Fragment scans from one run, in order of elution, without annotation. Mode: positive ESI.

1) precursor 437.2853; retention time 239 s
96.0426 | 10.39; 122.0712 | 9.35; 183.1054 | 9.35; 191.1000 | 10.91; 192.0620 | 9.87; 197.1207 | 8.83; 212.1310 | 9.87; 234.1012 | 9.35; 377.2404 | 11.17; 401.2690 | 10.13; 419.2797 | 12.73; 435.2434 | 15.84; 435.2660 | 30.13; 437.2909 | 100.00

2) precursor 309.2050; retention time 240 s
82.0799 | 25.34; 100.1368 | 31.32; 125.1397 | 24.00; 126.1039 | 22.00; 141.0898 | 23.33; 153.0880 | 23.33; 203.1010 | 22.00; 227.1256 | 52.69; 273.1699 | 100.00; 274.1744 | 36.67; 275.2038 | 34.01; 291.2010 | 47.34; 307.1880 | 43.33; 309.2007 | 77.34

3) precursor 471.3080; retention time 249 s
97.0645 | 23.17; 102.0921 | 82.47; 111.0759 | 21.47; 156.0100 | 21.47; 181.1253 | 26.56; 199.1049 | 25.42; 233.0804 | 24.85; 252.1514 | 21.47; 261.1098 | 76.27; 262.1143 | 22.60; 310.2370 | 25.42; 440.2240 | 24.85; 457.2538 | 23.73; 471.3080 | 100.00

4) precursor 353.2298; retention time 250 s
151.0724 | 10.77; 153.0936 | 9.77; 157.1014 | 11.45; 189.1145 | 10.44; 192.0645 | 9.77; 193.1590 | 10.10; 210.0937 | 9.43; 289.1888 | 10.44; 293.1613 | 10.10; 315.2061 | 13.81; 335.1526 | 12.46; 337.1718 | 10.10; 351.2212 | 26.93; 353.2290 | 100.00

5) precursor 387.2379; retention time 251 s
107.0868 | 28.37; 123.1130 | 34.74; 125.0971 | 25.54; 159.1197 | 30.49; 182.0879 | 27.66; 183.1007 | 41.14; 189.1103 | 36.18; 285.2534 | 26.25; 307.1892 | 46.09; 333.2521 | 41.85; 351.1652 | 29.08; 367.2474 | 47.51; 369.2534 | 25.54; 387.2362 | 100.00

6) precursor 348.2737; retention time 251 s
137.0644 | 44.58; 158.0889 | 44.58; 173.1190 | 100.00; 174.1205 | 47.00; 180.1421 | 43.38; 185.1182 | 62.65; 189.1129 | 44.58; 195.1390 | 68.65; 201.1361 | 56.64; 225.1207 | 59.03; 229.0460 | 47.00; 257.1949 | 43.38; 295.2238 | 48.19; 339.1859 | 53.03

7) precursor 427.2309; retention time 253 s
123.0815 | 19.23; 123.1137 | 19.78; 179.0689 | 22.52; 237.1491 | 19.78; 277.1790 | 27.47; 333.1061 | 20.32; 377.2325 | 24.72; 393.2320 | 19.78; 393.2696 | 22.52; 395.2071 | 19.78; 395.2739 | 26.93; 425.2162 | 48.34; 425.2453 | 21.97; 427.2289 | 100.00

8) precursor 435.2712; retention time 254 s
141.0910 | 8.05; 184.0737 | 12.44; 202.1045 | 8.05; 235.0949 | 8.05; 235.1623 | 8.05; 237.0963 | 9.51; 296.1728 | 8.29; 317.1722 | 8.29; 378.2278 | 9.03; 415.2586 | 8.54; 419.2655 | 9.51; 433.2171 | 20.48; 433.2512 | 20.00; 435.2716 | 100.00

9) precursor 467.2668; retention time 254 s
99.0444 | 44.60; 101.0535 | 27.69; 143.0860 | 37.70; 143.1098 | 28.47; 166.0925 | 28.47; 177.1052 | 29.22; 211.1499 | 31.54; 251.1264 | 48.46; 267.1354 | 29.22; 271.0949 | 30.00; 449.2625 | 33.08; 465.2485 | 41.53; 465.2971 | 41.53; 467.2690 | 100.00

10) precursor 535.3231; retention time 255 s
101.0655 | 15.36; 203.1009 | 17.32; 327.1219 | 16.54; 329.2288 | 19.29; 331.2011 | 17.71; 371.6838 | 16.93; 419.1799 | 16.93; 432.2170 | 14.97; 483.3187 | 15.75; 519.3360 | 20.47; 532.6014 | 18.51; 533.2692 | 39.77; 533.3081 | 44.87; 535.3210 | 100.00

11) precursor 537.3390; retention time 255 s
155.1063 | 9.24; 179.1122 | 8.78; 206.1408 | 10.39; 232.1157 | 9.01; 247.1800 | 12.47; 290.2094 | 10.16; 291.2076 | 8.78; 309.1673 | 12.01; 327.1478 | 9.01; 518.3140 | 11.08; 534.3191 | 9.47; 535.2823 | 24.02; 535.3240 | 50.59; 537.3392 | 100.00

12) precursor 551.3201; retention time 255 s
107.0436 | 25.00; 123.0456 | 25.00; 125.0970 | 32.64; 184.0739 | 72.22; 205.1185 | 32.64; 289.1823 | 26.39; 335.1775 | 36.11; 351.1701 | 29.86; 435.2404 | 36.82; 443.2255 | 26.39; 461.2361 | 28.47; 548.3034 | 27.78; 549.3060 | 61.82; 551.3180 | 100.00

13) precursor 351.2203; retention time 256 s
87.0423 | 69.53; 116.0674 | 95.65; 125.0952 | 69.53; 156.0873 | 80.40; 167.0644 | 80.40; 183.1054 | 100.00; 198.1313 | 73.87; 239.1217 | 69.53; 255.1839 | 76.05; 281.2018 | 89.09; 294.2401 | 71.70; 333.2417 | 73.87; 333.3013 | 73.87; 349.2061 | 84.74

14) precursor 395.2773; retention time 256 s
95.0847 | 39.53; 151.0358 | 47.68; 175.0394 | 65.14; 192.1530 | 51.17; 206.1294 | 43.02; 239.1228 | 56.98; 245.1147 | 100.00; 359.2490 | 46.51; 363.1644 | 46.51; 365.1748 | 40.70; 379.2516 | 47.68; 393.2028 | 56.98; 393.2184 | 54.64; 393.2299 | 55.81

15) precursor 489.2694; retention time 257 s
181.1287 | 26.37; 227.1289 | 51.12; 228.1274 | 34.06; 245.1377 | 100.00; 265.1443 | 31.86; 274.1329 | 25.83; 289.0687 | 49.44; 301.1646 | 48.90; 317.0610 | 27.47; 471.2673 | 52.73; 472.2601 | 29.66; 487.2006 | 43.41; 487.2441 | 29.66; 489.2648 | 24.17

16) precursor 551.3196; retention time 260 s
99.0438 | 33.81; 163.0424 | 27.47; 184.0772 | 28.88; 203.1039 | 25.34; 224.1091 | 24.65; 232.0943 | 26.76; 239.1278 | 28.17; 279.1648 | 31.69; 311.1638 | 25.34; 384.2083 | 33.11; 527.4928 | 25.34; 535.2828 | 25.34; 549.3040 | 57.76; 551.3200 | 100.00

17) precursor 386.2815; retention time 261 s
93.0711 | 4.87; 149.0976 | 4.87; 166.0681 | 4.75; 182.0920 | 13.24; 183.0935 | 4.75; 198.1340 | 4.87; 214.1785 | 7.50; 233.1149 | 5.75; 313.2624 | 5.00; 331.1943 | 5.12; 340.2746 | 7.50; 342.2991 | 5.37; 369.1460 | 4.87; 386.2804 | 100.00

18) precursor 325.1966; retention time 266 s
97.0639 | 28.69; 109.1049 | 29.57; 121.1070 | 29.57; 127.0763 | 34.79; 137.1367 | 31.30; 167.1057 | 100.00; 179.1066 | 44.34; 193.1507 | 32.18; 194.1594 | 29.57; 199.1021 | 31.30; 234.1375 | 28.69; 237.1486 | 28.69; 307.1896 | 29.57; 308.2408 | 33.03

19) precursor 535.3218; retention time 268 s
123.0807 | 22.22; 149.0970 | 23.46; 169.1245 | 21.61; 257.1340 | 22.22; 265.1082 | 27.15; 301.1768 | 27.78; 307.1995 | 32.71; 348.1418 | 22.84; 375.1857 | 23.46; 379.2041 | 30.86; 425.3016 | 30.86; 434.2231 | 26.54; 533.3060 | 39.50; 535.3238 | 100.00

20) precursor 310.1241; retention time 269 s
100.0227 | 39.45; 116.0159 | 39.45; 118.0246 | 57.81; 121.1004 | 32.10; 158.0588 | 32.10; 166.9572 | 100.00; 175.1109 | 32.10; 211.1677 | 62.40; 223.0205 | 74.32; 224.1358 | 32.10; 279.0758 | 37.62; 293.1802 | 67.87; 293.2125 | 55.96; 310.1212 | 37.62

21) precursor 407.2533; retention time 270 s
101.0601 | 4.38; 110.0666 | 2.52; 111.0438 | 4.08; 129.0521 | 4.90; 139.0498 | 22.86; 151.1125 | 2.60; 161.0953 | 4.46; 248.1669 | 2.52; 257.0448 | 2.60; 301.6819 | 2.60; 389.2390 | 2.82; 405.2085 | 3.19; 405.2419 | 3.19; 407.2549 | 100.00

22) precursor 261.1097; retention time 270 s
97.0992 | 26.32; 105.0665 | 14.28; 111.1179 | 19.54; 119.0622 | 19.54; 122.1062 | 25.56; 127.1100 | 20.30; 169.0003 | 16.54; 175.1337 | 18.80; 208.1009 | 20.30; 215.1171 | 17.30; 225.1477 | 18.80; 225.1865 | 27.08; 243.0206 | 15.78; 261.1093 | 100.00

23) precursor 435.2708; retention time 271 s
99.0418 | 4.44; 106.0753 | 4.57; 109.1004 | 4.84; 151.1213 | 4.84; 161.0875 | 4.57; 168.1135 | 4.97; 184.1252 | 4.71; 213.1112 | 7.06; 221.0962 | 4.97; 292.1834 | 5.10; 399.2432 | 5.36; 418.2333 | 5.23; 433.2589 | 23.13; 435.2720 | 100.00

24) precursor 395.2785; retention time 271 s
127.0763 | 29.30; 136.1218 | 30.00; 155.1090 | 32.86; 207.1349 | 28.56; 221.1613 | 32.15; 235.1655 | 33.57; 252.1619 | 32.15; 359.2582 | 46.44; 377.2328 | 35.72; 377.2692 | 67.87; 378.2704 | 37.87; 379.2380 | 37.87; 393.2409 | 37.87; 395.2734 | 100.00

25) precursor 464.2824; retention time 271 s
161.1028 | 46.04; 165.0922 | 81.57; 181.1164 | 61.84; 189.1118 | 100.00; 203.1379 | 46.04; 241.1460 | 60.54; 246.1396 | 81.57; 259.1507 | 51.30; 276.1682 | 55.26; 293.1680 | 52.63; 306.9380 | 47.37; 347.1841 | 64.44; 429.2498 | 69.70; 430.2598 | 47.37

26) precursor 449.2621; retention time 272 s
133.0652 | 100.00; 139.0526 | 13.48; 227.1290 | 10.64; 245.1366 | 13.00; 259.1502 | 12.77; 271.1529 | 11.11; 297.1338 | 11.11; 333.1753 | 15.37; 411.2408 | 16.78; 413.2493 | 14.18; 431.2585 | 13.00; 447.2395 | 21.75; 447.3042 | 11.11; 449.2614 | 65.23

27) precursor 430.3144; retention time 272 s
83.0551 | 49.63; 96.0930 | 26.66; 123.0828 | 26.66; 165.1268 | 37.77; 171.0950 | 27.42; 277.2155 | 35.55; 295.2272 | 29.64; 310.1838 | 28.15; 377.2701 | 68.16; 395.2510 | 49.63; 395.2817 | 100.00; 397.2675 | 44.43; 411.2179 | 28.15; 413.2575 | 45.19

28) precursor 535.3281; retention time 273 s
86.0675 | 18.36; 104.1050 | 17.40; 165.9436 | 17.40; 233.0748 | 20.78; 269.1831 | 17.40; 291.1336 | 17.40; 326.0887 | 17.87; 357.2483 | 16.91; 379.2816 | 20.29; 445.3020 | 22.22; 454.2642 | 17.87; 516.2917 | 21.25; 533.3052 | 62.30; 535.3204 | 100.00

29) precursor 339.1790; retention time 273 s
111.0402 | 13.12; 111.0843 | 15.83; 193.1174 | 14.48; 200.1404 | 17.65; 215.1667 | 14.48; 216.1084 | 14.48; 236.2111 | 14.93; 237.1517 | 14.93; 278.1707 | 14.48; 283.1317 | 16.75; 291.1495 | 13.57; 305.1855 | 14.48; 337.2127 | 19.46; 339.1774 | 100.00

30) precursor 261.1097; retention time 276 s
125.0952 | 13.48; 135.0460 | 17.10; 138.0806 | 16.58; 186.0762 | 16.58; 192.1972 | 16.58; 214.1108 | 15.03; 225.1808 | 15.03; 228.1039 | 15.03; 233.1849 | 16.06; 235.1627 | 13.99; 249.1313 | 13.99; 250.1382 | 13.99; 258.1414 | 15.54; 261.1115 | 100.00

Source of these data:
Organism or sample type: Homo sapiens
Instrument: maXis
Material: skin swab, lower back
Time: Week 11
Method: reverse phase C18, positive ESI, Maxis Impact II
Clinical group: healthy
Title: Lululemon clothes study
Repository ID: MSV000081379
